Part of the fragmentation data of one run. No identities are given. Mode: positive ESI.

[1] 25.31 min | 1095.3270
438.344 (6.4%)
464.202 (17.4%)
469.484 (32.3%)
486.351 (10.7%)
506.539 (8.3%)
725.440 (13.5%)
730.512 (24.4%)
734.886 (9.6%)
783.824 (51.4%)
785.707 (27.5%)
787.011 (22.3%)
814.513 (12.2%)
874.812 (26.9%)
960.630 (10.8%)
962.860 (30.7%)
1013.796 (20.3%)
1014.813 (10.4%)
1029.103 (100.0%)
1036.038 (31.1%)
1038.021 (67.3%)
1048.604 (26.0%)
1049.427 (32.8%)
1075.852 (31.5%)
1078.351 (7.5%)
1079.059 (32.7%)

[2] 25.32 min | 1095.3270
253.172 (36.7%)
393.352 (10.3%)
430.286 (42.9%)
486.475 (47.8%)
491.397 (82.0%)
512.384 (27.3%)
521.471 (28.4%)
576.411 (19.6%)
625.606 (14.2%)
626.540 (22.2%)
646.778 (26.5%)
703.763 (39.4%)
725.549 (25.0%)
729.640 (26.9%)
734.342 (15.4%)
758.748 (27.5%)
761.702 (37.3%)
785.687 (46.8%)
786.862 (13.7%)
789.554 (11.7%)
808.455 (22.6%)
813.897 (14.2%)
874.594 (40.2%)
879.118 (11.3%)
1008.179 (11.3%)
1031.693 (14.0%)
1035.859 (18.0%)
1037.024 (100.0%)
1037.844 (35.9%)
1046.022 (12.4%)
1052.243 (17.4%)
1060.886 (13.9%)
1074.896 (17.1%)
1076.523 (61.3%)
1077.299 (10.8%)
1077.954 (30.2%)

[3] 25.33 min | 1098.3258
310.311 (3.2%)
709.665 (19.5%)
732.691 (4.0%)
781.799 (2.6%)
894.785 (13.2%)
895.776 (4.6%)
915.970 (9.8%)
941.691 (16.3%)
958.598 (17.0%)
1002.617 (3.9%)
1013.778 (7.8%)
1029.848 (7.8%)
1038.101 (8.2%)
1039.772 (100.0%)
1062.284 (9.8%)
1074.985 (8.8%)
1077.528 (11.4%)
1079.965 (12.5%)

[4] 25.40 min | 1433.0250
576.488 (11.1%)
610.658 (7.4%)
611.587 (16.9%)
723.791 (14.8%)
736.244 (17.7%)
759.591 (20.0%)
760.455 (10.2%)
782.459 (34.0%)
806.854 (8.5%)
830.641 (8.9%)
831.458 (12.3%)
838.566 (22.3%)
840.530 (62.6%)
853.434 (64.5%)
854.438 (23.4%)
857.543 (67.5%)
858.533 (100.0%)
867.847 (25.0%)
868.508 (17.8%)
870.364 (10.8%)
871.531 (46.0%)
872.488 (48.0%)
876.928 (19.8%)
880.646 (7.8%)
886.712 (28.2%)
1006.844 (12.2%)
1061.167 (13.6%)
1076.249 (11.9%)
1115.940 (15.5%)
1128.777 (14.4%)
1141.616 (7.6%)
1164.687 (16.2%)
1373.276 (21.6%)
1374.753 (39.7%)
1375.598 (8.9%)
1415.243 (16.7%)

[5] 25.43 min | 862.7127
95.856 (4.1%)
95.862 (1.0%)
95.967 (2.2%)
95.973 (0.5%)
146.983 (0.7%)
184.074 (21.6%)
185.077 (3.4%)
775.522 (0.6%)
862.715 (100.0%)

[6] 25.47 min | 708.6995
139.108 (2.4%)
183.971 (8.1%)
253.193 (2.5%)
312.221 (3.4%)
330.370 (4.2%)
369.356 (2.2%)
381.203 (7.1%)
385.412 (3.3%)
410.788 (2.3%)
423.326 (16.7%)
464.161 (3.6%)
466.416 (3.1%)
482.344 (2.9%)
542.005 (7.4%)
560.702 (5.5%)
572.108 (5.2%)
578.486 (4.9%)
602.615 (3.5%)
614.682 (5.9%)
632.186 (15.4%)
632.795 (100.0%)
646.743 (4.2%)
650.533 (55.5%)
651.179 (8.5%)
663.863 (3.8%)
672.221 (2.4%)
673.550 (6.5%)
675.715 (53.2%)
676.731 (23.8%)
689.481 (12.7%)
690.677 (25.3%)
691.457 (18.6%)

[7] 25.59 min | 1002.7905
399.415 (25.5%)
401.439 (4.1%)
451.464 (7.6%)
476.293 (12.9%)
496.382 (6.0%)
504.494 (31.7%)
578.185 (6.4%)
603.814 (3.9%)
605.720 (9.4%)
606.679 (8.4%)
656.713 (17.0%)
657.869 (25.8%)
658.625 (3.9%)
664.646 (5.9%)
681.602 (4.6%)
720.638 (12.6%)
738.645 (44.4%)
748.446 (6.0%)
755.609 (4.0%)
766.636 (16.5%)
819.907 (6.0%)
869.689 (6.5%)
870.726 (10.8%)
912.974 (4.3%)
920.716 (16.1%)
934.831 (16.8%)
942.770 (12.1%)
943.756 (10.3%)
954.732 (5.1%)
956.826 (4.9%)
966.996 (5.0%)
967.776 (8.0%)
970.882 (5.6%)
983.860 (91.7%)
984.824 (100.0%)
985.792 (6.5%)

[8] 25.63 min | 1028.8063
402.734 (3.5%)
456.509 (3.4%)
504.351 (32.3%)
505.288 (3.5%)
522.388 (8.6%)
580.224 (2.7%)
682.847 (3.6%)
683.687 (6.9%)
684.316 (3.6%)
713.599 (3.3%)
719.944 (2.0%)
746.590 (32.0%)
764.614 (100.0%)
765.400 (2.1%)
766.843 (3.5%)
771.569 (4.0%)
792.719 (16.2%)
843.977 (5.1%)
844.806 (9.4%)
845.887 (12.2%)
855.970 (4.2%)
884.877 (3.3%)
888.791 (2.3%)
946.916 (6.1%)
960.770 (2.1%)
967.801 (5.3%)
968.860 (61.2%)
969.844 (29.1%)
970.652 (3.1%)
982.880 (8.7%)
996.022 (4.9%)
997.145 (4.1%)
998.936 (14.1%)
1010.257 (7.7%)
1011.180 (12.3%)
1012.067 (3.2%)

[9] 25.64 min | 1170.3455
411.173 (13.8%)
415.038 (10.4%)
484.417 (14.8%)
485.515 (26.6%)
519.383 (15.9%)
527.326 (12.4%)
543.452 (14.8%)
585.505 (10.9%)
778.577 (11.1%)
796.666 (27.4%)
919.571 (16.5%)
939.155 (17.6%)
941.960 (25.5%)
987.928 (31.3%)
1012.105 (15.2%)
1025.018 (31.9%)
1025.812 (28.9%)
1050.793 (34.3%)
1051.508 (20.0%)
1052.645 (24.3%)
1056.226 (12.3%)
1060.317 (21.2%)
1095.075 (18.1%)
1101.654 (26.3%)
1102.870 (10.6%)
1103.589 (15.7%)
1110.500 (16.3%)
1111.145 (15.8%)
1112.861 (16.3%)
1133.782 (12.9%)
1135.956 (19.0%)
1136.912 (13.8%)
1152.272 (15.6%)
1153.198 (76.8%)
1154.089 (100.0%)
1154.886 (15.1%)

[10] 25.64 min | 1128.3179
149.045 (66.5%)
150.045 (5.2%)
167.056 (42.3%)
168.057 (4.8%)
221.085 (73.6%)
222.085 (15.3%)
225.044 (85.7%)
226.044 (17.4%)
239.096 (76.1%)
240.096 (20.3%)
281.052 (28.4%)
282.052 (9.7%)
283.033 (4.0%)
285.011 (50.1%)
286.012 (11.0%)
295.104 (6.1%)
299.063 (100.0%)
300.063 (34.2%)
341.018 (32.0%)
342.020 (13.7%)
344.977 (19.6%)
345.977 (8.4%)
355.071 (91.1%)
356.072 (38.8%)
359.030 (92.1%)
360.030 (39.7%)
400.986 (10.6%)
401.988 (6.4%)
415.037 (27.1%)
416.039 (13.9%)
418.997 (12.3%)
419.998 (6.9%)
429.092 (13.1%)
430.091 (12.1%)
475.005 (4.6%)
476.007 (5.3%)

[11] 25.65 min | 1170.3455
331.234 (36.3%)
565.618 (15.5%)
718.466 (17.9%)
730.644 (15.0%)
863.883 (11.7%)
869.782 (34.1%)
889.712 (12.4%)
892.109 (13.2%)
901.822 (15.3%)
924.977 (17.6%)
944.699 (14.1%)
950.653 (31.4%)
960.419 (24.5%)
1005.863 (11.4%)
1020.738 (11.5%)
1025.021 (16.5%)
1025.915 (42.9%)
1031.146 (34.3%)
1032.117 (36.5%)
1038.131 (17.2%)
1040.073 (15.0%)
1050.888 (21.3%)
1051.979 (72.3%)
1053.028 (58.5%)
1054.330 (26.5%)
1069.973 (13.7%)
1084.814 (61.6%)
1102.043 (63.5%)
1110.850 (12.9%)
1118.743 (20.4%)
1120.800 (12.6%)
1129.353 (39.1%)
1133.945 (12.1%)
1140.048 (27.4%)
1151.920 (40.1%)
1152.946 (100.0%)

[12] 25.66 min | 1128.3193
91.058 (5.0%)
120.005 (2.6%)
149.045 (50.7%)
167.056 (32.8%)
205.791 (2.4%)
221.085 (55.3%)
225.044 (78.7%)
239.096 (73.1%)
281.052 (28.9%)
283.030 (4.0%)
285.010 (40.9%)
290.755 (2.4%)
295.103 (6.1%)
299.063 (92.7%)
306.888 (2.4%)
324.989 (2.6%)
341.018 (25.0%)
342.997 (2.9%)
344.978 (20.1%)
355.071 (91.3%)
359.030 (100.0%)
368.962 (2.5%)
373.080 (3.3%)
400.987 (9.9%)
415.039 (28.4%)
418.995 (13.5%)
429.091 (20.5%)
469.771 (2.6%)
475.005 (5.3%)
482.463 (4.0%)
534.967 (2.6%)
662.850 (2.5%)
703.711 (2.7%)
849.077 (2.4%)
945.146 (3.1%)
1040.417 (3.4%)

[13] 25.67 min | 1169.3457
488.374 (32.9%)
544.582 (28.0%)
547.316 (42.0%)
567.487 (47.3%)
603.551 (20.8%)
630.314 (27.3%)
708.614 (50.1%)
778.512 (62.5%)
831.519 (26.2%)
835.852 (43.5%)
842.296 (21.7%)
862.770 (21.9%)
865.483 (21.1%)
888.012 (61.8%)
897.736 (46.0%)
914.691 (29.9%)
915.753 (46.3%)
937.849 (21.6%)
983.210 (46.8%)
994.990 (40.3%)
1019.621 (25.4%)
1024.836 (44.1%)
1025.808 (24.7%)
1029.743 (27.8%)
1050.943 (71.6%)
1052.059 (100.0%)
1053.024 (40.0%)
1066.026 (21.3%)
1100.840 (34.2%)
1108.194 (32.4%)
1109.216 (32.9%)
1110.285 (77.3%)
1110.890 (19.7%)
1124.817 (19.6%)
1135.019 (25.6%)
1150.735 (35.0%)

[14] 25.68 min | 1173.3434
433.013 (10.2%)
444.678 (23.5%)
473.344 (32.5%)
522.370 (13.1%)
530.544 (49.8%)
567.435 (22.1%)
569.278 (92.4%)
571.567 (7.6%)
649.747 (18.0%)
758.195 (34.6%)
767.598 (23.8%)
833.066 (94.3%)
844.400 (4.3%)
869.322 (71.4%)
890.637 (49.3%)
898.402 (5.4%)
910.058 (23.7%)
919.518 (100.0%)
921.783 (4.4%)
922.832 (16.9%)
955.006 (28.9%)
986.799 (28.8%)
1008.782 (49.0%)
1032.873 (28.3%)
1041.844 (15.5%)
1053.017 (64.5%)
1055.914 (74.9%)
1089.381 (40.4%)
1090.884 (85.0%)
1111.325 (25.0%)
1112.629 (27.0%)
1113.527 (49.6%)
1115.833 (20.7%)
1122.964 (19.0%)
1146.391 (76.7%)
1154.875 (85.1%)

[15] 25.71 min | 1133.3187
267.150 (2.2%)
268.031 (1.5%)
269.061 (1.9%)
281.032 (5.9%)
282.077 (2.8%)
283.062 (4.2%)
284.053 (2.0%)
326.052 (1.2%)
327.037 (3.0%)
328.046 (1.4%)
341.102 (5.1%)
341.974 (3.3%)
343.013 (5.1%)
344.008 (2.4%)
345.077 (2.4%)
355.033 (11.6%)
356.129 (8.8%)
357.045 (10.8%)
358.128 (5.5%)
359.085 (3.2%)
373.078 (1.3%)
429.140 (9.4%)
430.092 (7.6%)
431.068 (14.4%)
432.151 (8.9%)
433.023 (3.3%)
434.121 (2.3%)
503.219 (1.6%)
504.152 (2.3%)
505.204 (3.7%)
506.183 (3.8%)
507.067 (1.7%)
1050.882 (33.4%)
1051.922 (1.9%)
1100.093 (1.5%)
1133.303 (100.0%)

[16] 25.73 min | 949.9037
268.327 (2.9%)
399.682 (100.0%)
605.698 (75.7%)
606.313 (37.5%)

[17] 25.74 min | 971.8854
634.744 (3.3%)
840.914 (5.0%)
895.968 (4.2%)
939.992 (100.0%)
940.972 (45.6%)
953.984 (4.0%)
955.004 (2.8%)

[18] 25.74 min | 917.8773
268.301 (4.6%)
338.307 (9.2%)
367.333 (100.0%)
605.600 (42.6%)
618.596 (2.3%)
917.879 (38.3%)

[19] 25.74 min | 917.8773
605.761 (100.0%)
618.591 (2.7%)
899.871 (17.0%)

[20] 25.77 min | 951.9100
132.066 (4.4%)
268.301 (8.7%)
269.304 (6.0%)
338.306 (15.1%)
339.309 (15.8%)
340.313 (4.2%)
399.359 (76.5%)
400.362 (100.0%)
401.365 (38.4%)
605.599 (21.4%)
606.603 (70.7%)
607.606 (69.8%)
951.912 (9.2%)

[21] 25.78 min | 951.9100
269.314 (2.6%)
399.361 (54.1%)
400.342 (68.2%)
401.356 (24.1%)
605.615 (33.8%)
606.624 (100.0%)
607.589 (92.1%)
934.031 (2.8%)

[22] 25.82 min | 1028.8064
476.381 (8.2%)
504.381 (42.2%)
561.094 (9.4%)
601.589 (9.5%)
645.903 (16.9%)
746.652 (8.6%)
747.492 (9.4%)
764.527 (46.7%)
766.541 (8.5%)
774.489 (19.0%)
792.955 (23.5%)
816.537 (14.4%)
834.808 (13.8%)
845.734 (20.5%)
854.785 (19.3%)
882.929 (13.4%)
887.905 (16.1%)
912.680 (25.9%)
913.998 (8.7%)
942.156 (11.1%)
946.784 (43.5%)
952.799 (10.7%)
960.688 (15.8%)
968.941 (17.9%)
969.807 (13.7%)
970.987 (11.0%)
982.848 (16.1%)
983.783 (9.9%)
995.850 (100.0%)
996.839 (98.9%)
997.618 (14.1%)
998.823 (36.7%)
999.775 (14.2%)
1010.050 (16.7%)
1010.722 (23.0%)
1011.726 (23.8%)

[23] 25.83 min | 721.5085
184.072 (94.9%)
185.003 (34.3%)
333.196 (13.9%)
338.404 (25.5%)
340.315 (10.7%)
341.250 (16.8%)
363.405 (13.6%)
364.441 (10.8%)
397.325 (85.5%)
411.164 (15.3%)
434.468 (10.9%)
437.224 (41.2%)
465.497 (18.0%)
469.951 (9.7%)
491.514 (12.8%)
521.445 (15.5%)
523.455 (17.4%)
575.669 (11.4%)
578.927 (13.3%)
580.610 (11.2%)
585.012 (10.6%)
597.549 (39.1%)
613.504 (15.5%)
623.559 (24.8%)
636.225 (19.3%)
638.744 (36.1%)
661.637 (19.3%)
662.604 (21.1%)
663.486 (42.7%)
675.855 (10.4%)
680.759 (13.0%)
683.560 (10.3%)
702.761 (56.4%)
703.693 (100.0%)
711.775 (12.2%)
712.696 (25.2%)

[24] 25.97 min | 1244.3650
622.372 (18.4%)
848.500 (22.7%)
873.665 (28.4%)
889.400 (29.1%)
896.750 (100.0%)
897.710 (82.0%)
922.867 (74.3%)
924.037 (67.6%)
937.727 (15.9%)
948.877 (13.1%)
962.834 (12.4%)
983.815 (17.8%)
986.968 (27.2%)
1007.889 (13.5%)
1040.297 (18.0%)
1071.833 (20.7%)
1114.085 (16.5%)
1156.012 (14.4%)
1162.361 (13.6%)
1163.135 (52.8%)
1163.964 (48.3%)
1176.828 (39.3%)
1177.946 (23.5%)
1185.100 (16.5%)
1186.958 (27.8%)
1188.037 (25.3%)
1200.313 (21.9%)
1201.212 (24.1%)
1207.999 (19.0%)
1209.473 (24.7%)
1210.226 (30.6%)
1212.165 (33.4%)
1221.301 (15.9%)
1225.901 (14.3%)
1226.999 (75.6%)
1228.027 (45.9%)

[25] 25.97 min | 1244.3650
435.286 (9.7%)
621.309 (12.4%)
651.431 (7.3%)
758.023 (5.8%)
853.332 (8.2%)
863.766 (16.1%)
864.687 (12.1%)
865.874 (7.7%)
889.774 (7.4%)
896.607 (21.9%)
897.865 (5.5%)
903.809 (10.5%)
904.561 (10.1%)
905.713 (7.2%)
922.908 (40.6%)
923.952 (33.7%)
924.798 (31.1%)
966.714 (9.2%)
981.468 (6.0%)
1061.804 (6.8%)
1073.918 (7.4%)
1083.724 (5.5%)
1089.356 (8.7%)
1093.791 (5.5%)
1098.897 (6.3%)
1158.619 (7.1%)
1162.897 (6.3%)
1175.891 (8.8%)
1183.337 (19.3%)
1186.225 (8.2%)
1186.894 (6.9%)
1214.633 (8.3%)
1225.074 (35.6%)
1226.024 (100.0%)
1227.089 (47.6%)
1228.142 (7.4%)

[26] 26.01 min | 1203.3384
149.045 (59.5%)
162.070 (6.7%)
167.056 (35.1%)
221.085 (58.3%)
222.086 (14.3%)
225.044 (79.4%)
226.044 (16.9%)
230.162 (8.3%)
239.096 (73.6%)
240.097 (19.4%)
281.053 (36.7%)
282.053 (11.9%)
285.010 (38.8%)
286.012 (12.5%)
299.063 (96.2%)
300.063 (33.4%)
323.085 (6.5%)
341.017 (23.8%)
342.019 (12.2%)
344.978 (20.3%)
345.978 (10.6%)
355.071 (54.7%)
356.071 (31.0%)
359.029 (100.0%)
360.031 (25.9%)
400.990 (8.0%)
410.681 (6.4%)
415.037 (28.7%)
416.039 (9.6%)
418.997 (6.7%)
420.001 (11.4%)
429.091 (13.2%)
514.609 (6.5%)
691.108 (6.4%)
1079.318 (6.8%)
1153.840 (6.3%)

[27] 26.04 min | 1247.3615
790.308 (57.5%)
899.115 (71.1%)
915.769 (10.4%)
935.003 (17.4%)
1129.061 (81.7%)
1164.864 (90.7%)
1177.866 (78.7%)
1179.952 (100.0%)
1191.364 (35.3%)
1194.849 (52.7%)
1204.826 (33.8%)
1215.351 (56.0%)

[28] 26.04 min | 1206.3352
134.142 (27.8%)
149.045 (86.5%)
163.199 (14.6%)
167.056 (59.2%)
221.085 (66.6%)
225.044 (81.5%)
226.044 (38.2%)
227.041 (15.4%)
239.096 (82.2%)
240.097 (36.3%)
281.052 (24.9%)
285.011 (23.5%)
286.012 (25.3%)
299.063 (100.0%)
300.063 (45.7%)
301.060 (45.6%)
324.304 (15.0%)
344.976 (17.2%)
355.071 (45.0%)
356.071 (42.8%)
357.070 (28.5%)
359.030 (62.8%)
360.029 (46.3%)
361.028 (64.4%)
395.785 (14.7%)
416.036 (24.6%)
417.037 (16.2%)
420.061 (14.1%)
510.576 (15.4%)
557.577 (14.6%)
654.347 (15.0%)
747.539 (16.0%)
756.056 (15.6%)
847.047 (14.7%)
921.365 (14.5%)
924.575 (17.3%)

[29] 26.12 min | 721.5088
184.051 (100.0%)
338.301 (12.3%)
365.432 (18.3%)
366.698 (15.6%)
392.429 (12.7%)
397.380 (81.8%)
435.500 (16.4%)
437.466 (25.4%)
439.527 (19.7%)
464.426 (26.5%)
465.552 (21.0%)
469.853 (15.7%)
491.407 (34.4%)
492.718 (14.9%)
493.573 (13.4%)
497.436 (12.0%)
518.510 (19.1%)
519.577 (18.5%)
520.595 (39.5%)
580.864 (18.7%)
595.389 (20.7%)
597.576 (21.4%)
636.450 (23.9%)
639.259 (43.9%)
660.713 (15.7%)
661.537 (68.3%)
662.670 (27.6%)
663.621 (15.6%)
677.511 (12.0%)
679.471 (11.8%)
685.466 (15.8%)
693.632 (10.3%)
702.765 (96.7%)
703.718 (69.4%)
704.710 (27.4%)
712.170 (13.8%)

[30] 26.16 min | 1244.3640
555.392 (7.3%)
563.774 (6.5%)
595.903 (7.9%)
614.091 (6.8%)
637.229 (9.1%)
638.702 (8.7%)
658.442 (8.4%)
745.550 (7.2%)
754.388 (5.9%)
763.540 (9.8%)
824.652 (11.8%)
896.766 (8.3%)
897.761 (6.5%)
922.959 (6.1%)
929.816 (10.5%)
937.738 (9.9%)
938.805 (12.3%)
1102.859 (12.9%)
1127.857 (12.0%)
1158.953 (6.0%)
1159.822 (12.8%)
1162.562 (15.1%)
1163.833 (25.1%)
1177.004 (20.9%)
1177.833 (7.5%)
1186.670 (17.2%)
1187.878 (12.9%)
1199.871 (14.3%)
1200.880 (8.3%)
1203.046 (10.1%)
1206.367 (6.2%)
1211.310 (7.6%)
1214.251 (6.7%)
1226.028 (30.7%)
1227.031 (100.0%)
1228.078 (68.7%)

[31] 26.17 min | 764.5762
465.377 (54.8%)
491.507 (3.3%)
493.421 (100.0%)
495.444 (13.7%)
497.568 (3.6%)
519.417 (21.8%)
521.427 (36.8%)
547.443 (40.2%)
549.545 (3.4%)
575.497 (36.5%)
603.497 (10.1%)
729.682 (2.1%)
745.599 (11.0%)
746.625 (14.2%)
747.653 (23.6%)

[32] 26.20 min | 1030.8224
445.378 (6.8%)
504.482 (58.6%)
505.290 (5.2%)
721.681 (5.4%)
747.787 (6.7%)
748.674 (24.6%)
766.620 (100.0%)
805.879 (8.8%)
844.825 (7.0%)
845.800 (7.3%)
846.872 (16.5%)
847.913 (39.0%)
854.911 (5.4%)
881.983 (5.8%)
896.738 (9.4%)
914.680 (9.0%)
925.709 (6.6%)
935.731 (8.3%)
948.888 (94.8%)
949.884 (6.2%)
961.350 (11.7%)
962.914 (66.9%)
970.085 (32.0%)
970.855 (69.7%)
971.922 (46.9%)
972.959 (9.2%)
984.776 (11.3%)
989.764 (7.0%)
994.934 (11.5%)
996.804 (5.6%)
999.760 (6.6%)
1000.886 (18.4%)
1002.121 (5.6%)
1011.986 (24.8%)
1012.937 (20.1%)
1013.864 (6.3%)

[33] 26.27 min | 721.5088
184.092 (100.0%)
185.182 (27.5%)
312.306 (10.2%)
345.069 (13.8%)
364.272 (20.4%)
385.205 (11.9%)
395.249 (12.0%)
397.298 (19.0%)
459.655 (9.3%)
460.718 (10.0%)
465.348 (23.6%)
469.296 (9.0%)
497.794 (9.9%)
547.558 (11.1%)
571.052 (17.8%)
587.567 (10.2%)
595.444 (74.6%)
597.563 (19.8%)
603.358 (9.7%)
615.268 (20.6%)
623.556 (30.5%)
633.538 (14.9%)
639.301 (22.1%)
647.580 (9.7%)
661.106 (18.0%)
661.905 (28.8%)
663.597 (47.5%)
675.096 (15.6%)
682.812 (14.0%)
685.670 (17.6%)
686.727 (16.9%)
692.524 (19.9%)
702.797 (42.7%)
703.772 (70.7%)
704.620 (14.8%)
708.529 (11.3%)

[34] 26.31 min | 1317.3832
686.196 (31.0%)
704.208 (62.1%)
964.920 (36.5%)
1009.921 (75.0%)
1101.837 (19.9%)
1226.109 (100.0%)
1235.866 (45.4%)
1259.005 (9.6%)
1289.301 (68.9%)
1298.970 (81.1%)

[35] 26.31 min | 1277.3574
267.039 (13.5%)
268.984 (10.4%)
281.074 (50.0%)
282.044 (20.7%)
283.038 (11.2%)
294.902 (3.3%)
324.992 (28.2%)
325.981 (8.7%)
327.172 (11.0%)
329.046 (3.1%)
341.079 (53.5%)
342.089 (13.9%)
343.086 (17.2%)
345.934 (2.7%)
355.032 (93.4%)
356.130 (38.2%)
357.127 (32.0%)
369.137 (3.0%)
415.044 (12.6%)
429.075 (100.0%)
430.067 (43.1%)
431.147 (34.6%)
503.017 (41.8%)
504.240 (33.6%)
505.187 (37.9%)
576.762 (3.0%)
577.741 (3.7%)
579.181 (2.8%)
652.124 (3.8%)
653.270 (3.4%)
726.076 (2.9%)
993.986 (3.9%)
1021.320 (8.4%)
1242.769 (10.6%)
1259.849 (4.2%)
1260.949 (9.3%)

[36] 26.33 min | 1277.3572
265.071 (5.2%)
267.089 (13.0%)
268.091 (6.7%)
281.058 (45.1%)
282.153 (4.6%)
298.977 (5.1%)
325.068 (9.4%)
327.048 (5.4%)
331.110 (2.2%)
341.144 (20.6%)
342.108 (11.4%)
355.171 (100.0%)
356.217 (32.3%)
359.164 (5.1%)
369.234 (3.4%)
385.024 (2.5%)
401.071 (5.6%)
413.137 (2.8%)
415.176 (11.4%)
429.089 (86.2%)
430.215 (35.9%)
443.075 (4.2%)
503.137 (63.4%)
504.195 (32.1%)
725.636 (4.1%)
1004.104 (4.1%)
1005.168 (3.6%)
1019.454 (4.3%)
1020.766 (3.7%)
1216.240 (4.9%)
1224.384 (2.9%)
1239.124 (3.3%)
1241.240 (2.8%)
1244.041 (5.6%)
1259.494 (5.1%)
1260.124 (3.3%)

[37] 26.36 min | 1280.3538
265.092 (13.0%)
266.939 (17.3%)
268.958 (12.6%)
281.005 (52.9%)
282.021 (19.2%)
283.078 (15.9%)
325.043 (20.4%)
326.036 (21.0%)
329.028 (22.1%)
341.027 (56.8%)
342.152 (29.3%)
342.800 (15.2%)
343.422 (23.5%)
355.145 (74.6%)
355.920 (34.3%)
357.125 (100.0%)
358.203 (24.2%)
398.918 (14.5%)
415.159 (14.4%)
418.291 (19.1%)
429.127 (99.6%)
430.138 (39.8%)
431.097 (72.0%)
432.195 (36.5%)
503.182 (39.9%)
504.028 (40.9%)
505.216 (29.7%)
507.120 (21.7%)
910.415 (12.2%)
1020.325 (12.6%)
1024.119 (11.3%)
1028.365 (15.0%)
1044.740 (14.7%)
1225.062 (15.1%)
1226.464 (11.7%)
1246.593 (29.6%)

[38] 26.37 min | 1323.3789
1039.961 (27.0%)
1043.859 (24.5%)
1067.380 (73.2%)
1083.879 (25.6%)
1111.718 (16.8%)
1157.080 (26.9%)
1161.758 (15.9%)
1184.949 (5.2%)
1191.673 (11.0%)
1235.943 (33.0%)
1278.977 (43.8%)
1282.787 (50.5%)
1291.728 (17.4%)
1305.773 (100.0%)

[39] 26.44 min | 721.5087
184.111 (100.0%)
185.114 (9.2%)
372.440 (12.7%)
395.398 (21.9%)
397.335 (27.6%)
415.327 (7.9%)
433.030 (10.5%)
436.267 (9.3%)
437.419 (13.7%)
467.376 (9.7%)
469.245 (9.3%)
505.558 (11.6%)
539.551 (9.4%)
561.625 (18.8%)
571.310 (8.3%)
574.584 (8.0%)
575.513 (9.2%)
576.767 (7.3%)
577.684 (20.6%)
580.600 (7.3%)
581.667 (45.0%)
595.481 (83.5%)
597.448 (11.3%)
622.176 (9.2%)
623.736 (22.2%)
636.425 (17.0%)
639.349 (13.5%)
650.450 (7.8%)
651.905 (7.9%)
653.274 (29.5%)
661.513 (30.5%)
663.596 (50.6%)
701.700 (8.4%)
702.863 (52.8%)
703.714 (58.7%)
704.651 (16.4%)

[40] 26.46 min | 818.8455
533.560 (2.1%)
551.532 (100.0%)
552.220 (72.2%)
605.560 (25.1%)
800.813 (2.2%)

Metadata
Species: Homo sapiens
Instrument: LTQ Orbitrap Velos
Strain: HEK293T
Material: cells
Time: 48 h
Title: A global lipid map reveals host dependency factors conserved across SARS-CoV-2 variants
